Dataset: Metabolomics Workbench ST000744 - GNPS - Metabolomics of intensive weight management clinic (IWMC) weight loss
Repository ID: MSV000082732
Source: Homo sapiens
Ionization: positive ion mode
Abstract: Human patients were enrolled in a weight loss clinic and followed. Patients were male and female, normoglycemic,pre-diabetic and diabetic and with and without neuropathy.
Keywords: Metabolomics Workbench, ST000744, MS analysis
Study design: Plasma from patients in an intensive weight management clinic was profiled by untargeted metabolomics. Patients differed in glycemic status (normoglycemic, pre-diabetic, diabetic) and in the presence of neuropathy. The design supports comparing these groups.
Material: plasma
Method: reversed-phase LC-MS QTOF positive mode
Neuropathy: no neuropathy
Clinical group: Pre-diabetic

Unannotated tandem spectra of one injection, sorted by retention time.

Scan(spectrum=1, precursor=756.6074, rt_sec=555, Mz=[756.6078, 696.5881, 337.2414, 184.0725, 397.2964, 416.3036, 633.5273, 754.2115], int=[100, 22, 14, 2, 1, 1, 1, 1])

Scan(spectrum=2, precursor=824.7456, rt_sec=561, Mz=[806.7389, 824.7445, 502.5001, 264.2682, 601.5203, 551.4951, 525.3965, 527.4115], int=[100, 92, 17, 16, 6, 4, 2, 2])

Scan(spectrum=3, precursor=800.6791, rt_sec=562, Mz=[782.7419, 502.4988, 264.2701, 599.5057], int=[100, 19, 16, 5])

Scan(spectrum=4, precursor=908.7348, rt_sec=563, Mz=[908.7415, 597.4888, 599.5004, 891.7112, 623.5010, 587.4708, 621.4875, 601.5175, 625.5167, 311.2571], int=[100, 36, 19, 15, 4, 4, 3, 3, 2, 2])

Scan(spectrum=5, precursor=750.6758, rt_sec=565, Mz=[549.4881, 88.1123, 477.3963, 479.4103, 505.4212, 521.4586, 451.3864, 577.5197, 453.3918, 507.4416], int=[100, 38, 24, 15, 9, 8, 6, 4, 4, 4])

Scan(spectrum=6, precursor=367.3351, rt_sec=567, Mz=[88.1128, 89.1160, 367.3356, 322.3104], int=[100, 38, 10, 3])

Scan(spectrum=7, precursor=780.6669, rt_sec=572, Mz=[745.6287, 721.4910, 597.4890, 475.3369, 184.0729, 727.6178, 575.4971, 745.5900, 721.4556, 223.0449], int=[100, 54, 46, 28, 27, 20, 18, 16, 14, 13])

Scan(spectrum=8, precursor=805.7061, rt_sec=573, Mz=[805.7028, 59.0622, 414.2692, 413.2728, 578.5203, 415.2796, 746.4686, 787.7698, 604.5259, 622.4924], int=[100, 5, 3, 3, 2, 2, 1, 1, 1, 1])

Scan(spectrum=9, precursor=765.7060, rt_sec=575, Mz=[550.4917, 492.4121, 578.5253, 494.4301, 491.4096, 468.4133, 466.3983, 549.4910, 576.5062, 520.4420], int=[100, 81, 52, 39, 35, 35, 35, 34, 32, 30])

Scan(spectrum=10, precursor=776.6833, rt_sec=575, Mz=[776.6768, 758.7449, 575.5055, 503.4109, 264.2677, 479.4087, 502.4974, 716.4649, 540.5308, 236.2375], int=[100, 64, 31, 13, 8, 8, 7, 3, 3, 3])

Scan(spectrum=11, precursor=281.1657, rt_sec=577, Mz=[151.0285, 150.0268, 149.0237, 207.0925, 281.1667, 206.0899, 205.0904, 121.0280, 123.0335, 122.0318], int=[100, 79, 47, 18, 18, 6, 4, 4, 4, 3])

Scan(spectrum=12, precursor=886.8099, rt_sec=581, Mz=[575.5033, 869.7252, 601.5198, 613.4822, 577.5192, 573.4872, 603.5350, 599.5007, 589.4844, 587.4661], int=[100, 33, 7, 6, 5, 4, 4, 4, 3, 3])

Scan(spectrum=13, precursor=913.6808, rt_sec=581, Mz=[602.5236, 601.5167, 896.7480, 600.5104, 88.1124, 599.5054, 616.5043, 614.4882, 613.4869], int=[100, 51, 38, 16, 10, 8, 4, 4, 2])

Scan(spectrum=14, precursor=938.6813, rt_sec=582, Mz=[627.5252, 626.5248, 938.6755, 921.7467, 625.5204, 88.1118, 603.5437, 617.4990, 339.2917, 601.5262], int=[100, 71, 67, 54, 29, 9, 7, 7, 7, 7])

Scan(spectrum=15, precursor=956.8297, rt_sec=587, Mz=[874.6968, 898.6982, 798.6753, 88.1119, 873.7219], int=[100, 17, 7, 4, 2])

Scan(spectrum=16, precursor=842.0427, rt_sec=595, Mz=[575.5097, 823.7945, 825.6815, 521.4521, 577.5273, 603.5375, 545.4544, 577.5045, 569.4618, 784.6119], int=[100, 49, 42, 31, 25, 22, 21, 20, 20, 15])

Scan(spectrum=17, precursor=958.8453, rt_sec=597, Mz=[958.8369, 876.7179, 900.7163, 88.1127, 875.7093, 940.8327, 663.4665, 940.8758, 369.3521, 949.7025], int=[100, 48, 7, 5, 2, 2, 2, 1, 1, 1])

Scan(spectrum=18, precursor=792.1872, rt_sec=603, Mz=[774.8004, 492.5200, 774.7598, 519.4147, 551.5281, 523.4966, 130.1571, 519.4388, 495.4388, 519.4565], int=[100, 94, 71, 31, 24, 23, 23, 23, 23, 19])

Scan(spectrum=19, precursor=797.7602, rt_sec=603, Mz=[523.4645, 524.4696, 552.5001, 551.4963, 522.4606, 525.4806, 497.4498, 550.4936, 526.4841, 498.4517], int=[100, 100, 68, 67, 46, 42, 41, 35, 31, 29])

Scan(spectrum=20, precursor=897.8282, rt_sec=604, Mz=[880.7506, 600.5088, 602.5248, 598.4943, 599.5061, 601.5217, 597.4910, 576.5096, 624.5093, 575.5074], int=[100, 77, 69, 62, 51, 41, 37, 37, 27, 22])

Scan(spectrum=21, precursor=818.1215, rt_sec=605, Mz=[521.4612, 800.7878, 551.5013, 547.4652, 800.7659, 573.4709, 760.5770, 184.0811, 577.5135, 575.4836], int=[100, 70, 47, 47, 35, 32, 25, 18, 16, 16])

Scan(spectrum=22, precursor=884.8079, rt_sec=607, Mz=[587.5046, 599.5044, 867.7477, 589.5204, 585.4883, 597.4896, 601.5184, 866.8375, 625.5190, 561.4891], int=[100, 68, 64, 53, 35, 26, 14, 12, 12, 11])

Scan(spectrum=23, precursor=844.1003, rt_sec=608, Mz=[577.5197, 547.4821, 545.4615, 599.4987, 549.5104, 573.4796, 233.1859, 827.7035, 573.5087, 262.2526], int=[100, 63, 52, 40, 30, 30, 29, 25, 25, 19])

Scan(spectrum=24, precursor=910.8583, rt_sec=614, Mz=[589.5217, 892.8527, 893.7634, 611.5079, 623.5070, 613.5214, 563.5041, 625.5234, 612.6100, 637.5215], int=[100, 87, 49, 28, 24, 23, 23, 21, 16, 15])

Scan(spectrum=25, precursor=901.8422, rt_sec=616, Mz=[884.7734, 602.5217, 604.5348, 601.5135, 579.5253, 603.5274, 578.5178, 627.5261, 580.5300, 628.5309], int=[100, 84, 59, 59, 57, 51, 47, 38, 38, 38])

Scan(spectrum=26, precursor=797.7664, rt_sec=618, Mz=[524.4769, 523.4755, 552.5113, 551.5067, 496.4464, 580.5454, 579.5386], int=[100, 50, 49, 21, 4, 3, 2])

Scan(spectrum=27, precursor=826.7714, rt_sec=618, Mz=[826.7687, 552.4971, 553.5021, 551.4960, 526.4842, 580.5329, 527.4885, 525.4833, 581.5325, 554.5157], int=[100, 20, 15, 13, 10, 7, 7, 5, 5, 5])

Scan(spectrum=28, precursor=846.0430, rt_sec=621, Mz=[547.4798, 573.5053, 574.4796, 828.7277, 828.8110, 549.4913, 575.5076, 546.5616, 589.5950, 758.5563], int=[100, 59, 46, 43, 43, 41, 27, 26, 24, 20])

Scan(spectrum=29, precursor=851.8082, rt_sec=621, Mz=[577.5124, 578.5162, 552.5042, 576.5104, 553.5120, 551.4972, 554.5134, 579.5292, 550.4899, 580.5299], int=[100, 93, 50, 50, 47, 38, 36, 24, 21, 20])

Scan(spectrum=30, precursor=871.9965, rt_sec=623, Mz=[575.5001, 574.5042, 599.5078, 601.5303, 855.7571, 573.4797, 597.4936, 576.5010, 573.5079, 551.4919], int=[100, 51, 44, 40, 37, 37, 32, 23, 21, 21])

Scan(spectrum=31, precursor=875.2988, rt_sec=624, Mz=[601.5203, 575.5045, 577.5195, 602.5253, 576.5089, 578.5238, 858.7675, 603.5365, 857.7652, 604.5403], int=[100, 96, 89, 53, 49, 47, 19, 14, 13, 9])

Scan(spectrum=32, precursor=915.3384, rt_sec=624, Mz=[915.3384, 611.8830, 610.8762, 612.8884, 613.8947, 609.8684, 614.8972, 912.4144], int=[100, 52, 49, 35, 14, 6, 2, 1])

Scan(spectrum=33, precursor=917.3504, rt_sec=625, Mz=[917.3499, 612.8879, 613.8948, 611.8829, 614.8977, 914.4258], int=[100, 78, 59, 13, 8, 2])

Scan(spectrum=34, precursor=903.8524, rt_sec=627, Mz=[604.5352, 603.5302, 886.7903, 605.5443, 602.5212, 606.5474, 601.5150, 630.5483, 629.5464, 579.5262], int=[100, 85, 72, 70, 61, 59, 37, 25, 24, 22])

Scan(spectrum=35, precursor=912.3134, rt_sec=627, Mz=[912.3187, 591.5347, 894.8669, 895.7838, 608.8690, 609.8683, 613.5257, 607.8615, 625.5259, 610.8790], int=[100, 74, 57, 18, 17, 15, 15, 14, 14, 11])

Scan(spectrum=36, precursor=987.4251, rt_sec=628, Mz=[905.7604, 987.4291, 88.1116, 829.7267, 927.7170, 929.7736, 649.5215, 893.7538, 970.7979], int=[100, 80, 9, 6, 5, 5, 3, 3, 2])

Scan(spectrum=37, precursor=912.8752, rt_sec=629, Mz=[894.8635, 591.5334, 632.6382, 895.7834, 565.5221, 630.6220, 613.5211, 625.5225, 614.6309, 615.5350], int=[100, 81, 49, 27, 23, 19, 19, 19, 18, 17])

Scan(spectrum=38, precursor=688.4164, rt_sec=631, Mz=[369.3528, 671.4987, 161.1339, 189.1613, 175.1493], int=[100, 15, 5, 4, 4])

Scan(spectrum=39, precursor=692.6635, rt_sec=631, Mz=[370.3566, 371.3602, 369.3533, 675.6008, 161.1312], int=[100, 66, 44, 3, 3])

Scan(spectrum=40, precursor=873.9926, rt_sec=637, Mz=[576.5091, 600.5115, 575.5062, 856.7537, 599.5060, 574.4953, 577.5210, 601.5155, 602.5312, 591.5388], int=[100, 67, 65, 35, 31, 26, 21, 20, 16, 15])

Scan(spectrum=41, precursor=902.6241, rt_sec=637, Mz=[603.5356, 601.5206, 605.5509, 885.7959, 629.5532, 577.5212, 575.5060, 899.9365, 867.7843, 263.2377], int=[100, 71, 65, 31, 26, 16, 10, 5, 5, 5])

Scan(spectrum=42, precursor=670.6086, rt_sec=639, Mz=[371.3592, 372.3628, 370.3558, 373.3652, 369.3546, 148.1169, 163.1420, 653.5955, 234.2350, 162.1346], int=[100, 81, 61, 27, 13, 3, 3, 3, 3, 3])

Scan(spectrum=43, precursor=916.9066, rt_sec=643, Mz=[617.5533, 603.5379, 619.5693, 601.5201, 629.5523, 615.5374, 899.8123, 591.5358, 589.5222, 643.5652], int=[100, 51, 38, 24, 21, 19, 15, 13, 11, 8])

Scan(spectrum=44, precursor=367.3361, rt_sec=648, Mz=[88.1129, 89.1158, 367.3362, 322.3138], int=[100, 34, 20, 3])

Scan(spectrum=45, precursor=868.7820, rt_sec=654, Mz=[581.5444, 580.5400, 579.5370], int=[100, 90, 27])

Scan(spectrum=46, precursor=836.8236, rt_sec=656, Mz=[563.5400, 537.5248, 819.7855, 577.5205, 565.5578, 591.5679, 551.5010, 184.0718], int=[100, 47, 17, 17, 9, 5, 5, 2])

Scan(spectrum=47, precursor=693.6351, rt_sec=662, Mz=[370.3556, 693.6353, 369.3508, 415.2685, 414.2775, 413.2700, 414.2601, 371.3572, 302.1470, 325.2175], int=[100, 77, 68, 27, 20, 17, 14, 13, 12, 9])

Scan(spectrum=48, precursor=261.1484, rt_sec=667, Mz=[98.9755, 99.9813, 141.0076, 201.0688, 201.0206, 160.0292, 139.9963, 242.9749, 158.9975, 159.0215], int=[100, 63, 41, 37, 32, 29, 20, 18, 14, 14])

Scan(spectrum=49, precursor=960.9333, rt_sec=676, Mz=[661.6147, 603.5370, 663.6302, 687.6304, 575.5048, 659.5988, 689.6484, 577.5189, 943.8718, 631.5677], int=[100, 63, 51, 51, 48, 17, 8, 6, 6, 2])

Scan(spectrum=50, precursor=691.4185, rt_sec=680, Mz=[413.2670, 691.4214, 301.1406, 370.3553, 369.3518], int=[100, 35, 30, 14, 10])

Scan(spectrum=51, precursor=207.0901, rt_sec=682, Mz=[165.9654, 151.0300, 124.9392, 150.0320, 80.9494, 105.0319, 207.0865, 121.9752, 65.9261, 162.9828], int=[100, 30, 25, 13, 13, 12, 11, 11, 10, 9])

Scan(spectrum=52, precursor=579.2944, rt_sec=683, Mz=[301.1419, 579.2892], int=[100, 25])

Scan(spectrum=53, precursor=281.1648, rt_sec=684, Mz=[151.0278, 150.0261, 149.0226, 281.1668, 207.0914, 206.0880, 121.0281, 205.0837, 123.0331, 122.0308], int=[100, 76, 57, 20, 19, 8, 5, 4, 3, 3])

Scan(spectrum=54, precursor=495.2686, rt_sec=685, Mz=[413.2668, 477.2318, 411.9756, 390.9440, 377.1272, 168.0009], int=[100, 7, 4, 4, 3, 3])

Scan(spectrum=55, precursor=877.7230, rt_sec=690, Mz=[877.7271, 578.5247, 604.5353, 577.5239, 603.5361, 576.5123, 580.5368, 860.7923, 579.5347, 597.4943], int=[100, 54, 42, 27, 15, 3, 3, 3, 2, 2])

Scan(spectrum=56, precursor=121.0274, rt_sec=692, Mz=[61.0668, 121.0281, 65.0395, 103.1129, 93.0334, 79.0768, 53.0049, 60.0468], int=[100, 87, 27, 14, 11, 6, 4, 3])

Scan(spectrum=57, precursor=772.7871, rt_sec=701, Mz=[772.7959, 755.7699, 475.5254, 184.0741, 279.2307, 492.5515, 571.6201, 298.2750, 668.9001, 503.4964], int=[100, 54, 24, 6, 3, 3, 3, 3, 2, 2])

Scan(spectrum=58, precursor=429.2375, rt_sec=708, Mz=[165.0906, 429.2430, 163.1121, 205.1209, 191.1065, 411.3666, 177.0907, 149.0946, 401.3437, 219.1388], int=[100, 84, 18, 17, 14, 12, 11, 10, 9, 9])

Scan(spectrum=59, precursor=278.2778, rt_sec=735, Mz=[149.0229, 205.0858, 158.0118, 121.0282, 98.9753], int=[100, 15, 8, 4, 4])
